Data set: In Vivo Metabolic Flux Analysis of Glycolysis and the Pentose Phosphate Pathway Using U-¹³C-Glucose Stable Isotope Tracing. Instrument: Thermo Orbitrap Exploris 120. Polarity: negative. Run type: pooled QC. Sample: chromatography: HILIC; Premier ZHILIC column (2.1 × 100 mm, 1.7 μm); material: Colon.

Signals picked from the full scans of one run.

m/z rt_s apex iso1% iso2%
116.934 58 8.5e4 - -
119.036 58 6.6e4 14 -
115.921 58 5.1e4 - -
99.009 58 3.0e4 - -
114.949 59 1.0e5 - -
107.050 59 5.3e4 12 -
104.013 59 9.9e4 - -
119.017 59 8.6e4 - -
94.981 59 8.3e4 - -
146.966 59 5.3e4 - -
115.076 59 4.8e4 - -
85.004 60 2.0e5 - -
80.002 60 2.0e5 - -
84.991 60 1.9e5 - -
118.016 60 1.2e5 - -
95.025 60 4.1e4 - -
116.934 60 1.1e5 - -
132.900 60 7.6e4 - -
136.026 60 6.8e4 - -
157.087 60 6.4e4 7 -
137.892 60 6.0e4 - -
124.007 60 4.5e4 - -
116.936 60 3.8e4 - -
99.926 60 1.9e5 - -
115.004 60 3.1e4 - -
114.949 61 8.8e4 - -
80.965 61 1.9e5 - -
134.047 61 1.7e5 - -
98.949 61 1.7e5 - -
119.017 61 1.0e5 - -
87.003 61 7.8e4 - -
88.040 61 7.5e4 - -
145.027 62 1.2e5 - -
80.002 62 2.0e5 - -
121.016 62 1.4e5 - -
126.905 62 1.3e5 - -
136.026 62 6.9e4 - -
96.009 62 3.9e4 - -
122.035 62 3.1e4 - -
80.965 63 2.3e5 - -
101.061 63 1.3e5 - -
135.895 63 1.2e5 - -
104.013 63 9.8e4 - -
85.004 63 2.5e5 - -
79.957 63 5.9e4 - -
76.970 64 4.4e4 - -
85.029 64 1.4e5 - -
101.061 64 1.2e5 - -
119.017 64 1.1e5 - -
115.076 64 8.9e4 - -
87.045 64 6.0e4 - -
87.009 64 4.1e4 - -
136.015 64 2.8e4 - -
94.981 64 9.7e4 - -
118.051 64 3.9e4 - -
96.960 64 3.4e4 - -
83.014 65 2.1e5 2 -
159.030 65 1.5e5 - -
124.991 65 1.4e5 - -
127.004 65 8.8e4 - -
93.046 65 6.6e4 - -
74.025 65 4.9e4 - -
76.970 65 4.5e4 - -
85.004 65 2.5e5 - -
124.991 65 1.4e5 - -
99.009 65 1.0e5 5 -
145.027 65 8.0e4 - -
104.013 65 7.1e4 - -
98.025 65 6.1e4 - -
131.071 65 4.5e4 - -
75.009 65 2.7e4 - -
71.014 66 6.2e4 - -
134.011 66 4.0e4 - -
84.943 66 3.8e4 - -
136.892 67 6.1e4 - -
88.012 67 3.7e4 - -
131.071 68 1.4e5 - -
135.895 68 8.3e4 - -
111.020 69 2.1e5 - -
145.087 69 2.0e5 - -
99.926 69 1.5e5 - -
115.076 69 9.9e4 - -
135.895 70 1.2e5 - -
86.025 70 3.2e4 - -
112.986 70 1.9e5 - -
135.045 70 1.5e5 9 -
88.040 70 8.4e4 - -
118.933 70 8.3e4 - -
138.056 70 3.5e4 - -
128.983 70 3.1e4 - -
131.071 71 1.5e5 8 -
85.004 71 2.5e5 - -
126.905 71 2.2e5 - -
101.024 71 1.5e5 - -
112.015 71 1.0e5 - -
84.991 72 2.6e5 - -
96.020 72 2.3e5 - -
71.014 72 2.0e5 3 -
87.004 72 7.2e4 - -
112.999 72 7.2e4 - -
